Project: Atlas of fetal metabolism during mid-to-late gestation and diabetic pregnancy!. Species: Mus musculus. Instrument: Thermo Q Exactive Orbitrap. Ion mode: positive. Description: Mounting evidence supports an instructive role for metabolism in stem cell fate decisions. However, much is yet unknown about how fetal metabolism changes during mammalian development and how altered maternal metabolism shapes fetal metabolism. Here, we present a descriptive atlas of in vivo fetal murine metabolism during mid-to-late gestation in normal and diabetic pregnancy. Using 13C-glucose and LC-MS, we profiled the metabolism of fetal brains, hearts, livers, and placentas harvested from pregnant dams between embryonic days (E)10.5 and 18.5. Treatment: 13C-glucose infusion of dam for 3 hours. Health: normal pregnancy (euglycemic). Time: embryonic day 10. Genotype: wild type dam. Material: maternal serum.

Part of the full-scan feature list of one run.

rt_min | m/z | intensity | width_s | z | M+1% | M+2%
0.18 | 212.1253 | 4.3e4 | 27 | - | - | -
0.30 | 212.1746 | 4.9e4 | 20 | - | - | -
0.47 | 231.0496 | 4.1e3 | 41 | - | - | -
0.47 | 283.1016 | 4.0e3 | 34 | - | - | -
0.47 | 468.3869 | 4.0e3 | 38 | - | - | -
0.52 | 460.0325 | 3.9e3 | 44 | - | - | -
0.64 | 157.1693 | 4.9e4 | 55 | 1 | 9 | -
0.64 | 212.1152 | 1.3e4 | 27 | - | - | -
0.64 | 171.0542 | 7.6e3 | 37 | - | - | -
0.69 | 212.0579 | 4.5e4 | 14 | - | - | -
0.69 | 234.1706 | 6.3e3 | 54 | - | - | -
0.75 | 405.2208 | 5.4e3 | 21 | - | - | -
0.75 | 190.1432 | 5.2e3 | 27 | - | - | -
0.75 | 645.1231 | 4.7e3 | 65 | - | - | -
0.75 | 127.0750 | 4.1e3 | 31 | - | - | -
0.81 | 212.0537 | 1.2e4 | 38 | - | - | -
0.81 | 251.1265 | 4.6e3 | 14 | - | - | -
0.86 | 257.0611 | 4.7e3 | 27 | - | - | -
0.86 | 287.2203 | 4.3e3 | 48 | - | - | -
0.92 | 212.1248 | 4.1e4 | 17 | - | - | -
0.92 | 212.0150 | 3.0e4 | 24 | - | - | -
0.92 | 141.0653 | 4.5e3 | 45 | - | - | -
0.98 | 173.1279 | 5.4e3 | 58 | - | - | -
0.98 | 424.3612 | 5.2e3 | 51 | - | - | -
0.98 | 321.9122 | 4.5e3 | 37 | - | - | -
1.04 | 171.1197 | 6.3e3 | 28 | - | - | -
1.04 | 262.1225 | 6.2e3 | 48 | - | - | -
1.04 | 335.1560 | 5.5e3 | 51 | - | - | -
1.04 | 399.2105 | 5.0e3 | 51 | - | - | -
1.04 | 205.1176 | 4.9e3 | 24 | - | - | -
1.04 | 155.1172 | 4.6e3 | 45 | - | - | -
1.09 | 212.1287 | 5.6e4 | 24 | - | - | -
1.09 | 135.1163 | 6.7e3 | 17 | - | - | -
1.09 | 406.2204 | 6.6e3 | 68 | - | - | -
1.09 | 91.0544 | 5.5e3 | 27 | - | - | -
1.09 | 227.1628 | 5.0e3 | 21 | - | - | -
1.09 | 210.0713 | 4.8e3 | 51 | - | - | -
1.09 | 161.1166 | 4.1e3 | 24 | - | - | -
1.09 | 215.1380 | 4.1e3 | 27 | - | - | -
1.15 | 212.0116 | 5.0e4 | 27 | - | - | -
1.15 | 212.1789 | 3.4e4 | 17 | - | - | -
1.15 | 243.1365 | 5.6e3 | 34 | - | - | -
1.15 | 233.9809 | 5.4e3 | 13 | - | - | -
1.15 | 118.0521 | 5.1e3 | 17 | - | - | -
1.20 | 234.0378 | 6.0e3 | 65 | - | - | -
1.26 | 212.0499 | 1.3e4 | 24 | - | - | -
1.26 | 104.0592 | 7.7e3 | 68 | - | - | -
1.32 | 212.0593 | 5.7e4 | 27 | - | - | -
1.47 | 72.8142 | 3.6e5 | 14 | - | - | -
1.47 | 405.2718 | 3.5e5 | 17 | - | - | -
1.47 | 568.4545 | 3.2e5 | 12 | - | - | -
1.47 | 126.0789 | 2.8e5 | 12 | - | - | -
1.47 | 876.5559 | 2.8e5 | 12 | - | - | -
1.47 | 429.3714 | 2.8e5 | 20 | - | - | -
1.52 | 85.5069 | 3.3e5 | 11 | - | - | -
1.52 | 89.7292 | 3.3e5 | 11 | - | - | -
1.52 | 87.3990 | 3.2e5 | 19 | - | - | -
1.57 | 383.7625 | 3.7e5 | 22 | - | - | -
1.57 | 308.2932 | 3.1e5 | 31 | - | - | -
1.57 | 128.1066 | 2.7e5 | 54 | - | - | -
1.57 | 95.0849 | 2.2e5 | 25 | - | - | -
1.61 | 165.1631 | 4.0e5 | 28 | - | - | -
1.61 | 438.3773 | 3.5e5 | 31 | - | - | -
1.61 | 238.2156 | 3.5e5 | 28 | - | - | -
1.61 | 296.2936 | 3.3e5 | 22 | - | - | -
1.61 | 141.1364 | 2.7e5 | 25 | - | - | -
1.61 | 70.8196 | 2.6e5 | 31 | - | - | -
1.66 | 540.5507 | 3.8e5 | 22 | - | - | -
1.66 | 323.3043 | 3.7e5 | 28 | - | - | -
1.66 | 394.3511 | 3.7e5 | 19 | - | - | -
1.66 | 118.0649 | 3.3e5 | 19 | - | - | -
1.66 | 105.0689 | 2.9e5 | 17 | - | - | -
1.66 | 135.1163 | 2.6e5 | 30 | - | - | -
1.70 | 121.0635 | 3.9e5 | 22 | - | - | -
1.70 | 211.1319 | 3.6e5 | 22 | - | - | -
1.70 | 153.0903 | 3.5e5 | 28 | - | - | -
1.75 | 105.0698 | 3.9e5 | 17 | - | - | -
1.75 | 479.4547 | 3.7e5 | 14 | - | - | -
1.75 | 319.2730 | 3.6e5 | 22 | - | - | -
1.75 | 268.2259 | 3.5e5 | 22 | - | - | -
1.75 | 239.1632 | 2.0e5 | 22 | - | - | -
1.79 | 214.1794 | 3.8e5 | 14 | - | - | -
1.79 | 141.0904 | 3.7e5 | 31 | - | - | -
1.79 | 274.1636 | 3.7e5 | 22 | - | - | -
1.79 | 288.2518 | 3.3e5 | 20 | - | - | -
1.79 | 336.2001 | 3.2e5 | 17 | - | - | -
1.79 | 305.2572 | 3.2e5 | 14 | - | - | -
1.79 | 216.1950 | 3.0e5 | 14 | - | - | -
1.79 | 318.1896 | 3.0e5 | 20 | - | - | -
1.79 | 256.3067 | 2.8e5 | 19 | - | - | -
1.79 | 398.3248 | 2.1e5 | 11 | - | - | -
1.79 | 151.1111 | 2.0e5 | 22 | - | - | -
1.79 | 153.1267 | 1.8e5 | 28 | - | - | -
1.84 | 215.1268 | 4.0e5 | 20 | - | - | -
1.84 | 271.1768 | 3.6e5 | 17 | - | - | -
1.84 | 280.2372 | 3.5e5 | 11 | - | - | -
1.84 | 264.2077 | 3.4e5 | 14 | - | - | -
1.84 | 278.1587 | 3.3e5 | 17 | - | - | -
1.84 | 228.1950 | 3.3e5 | 17 | - | - | -
1.84 | 115.0752 | 3.2e5 | 28 | - | - | -
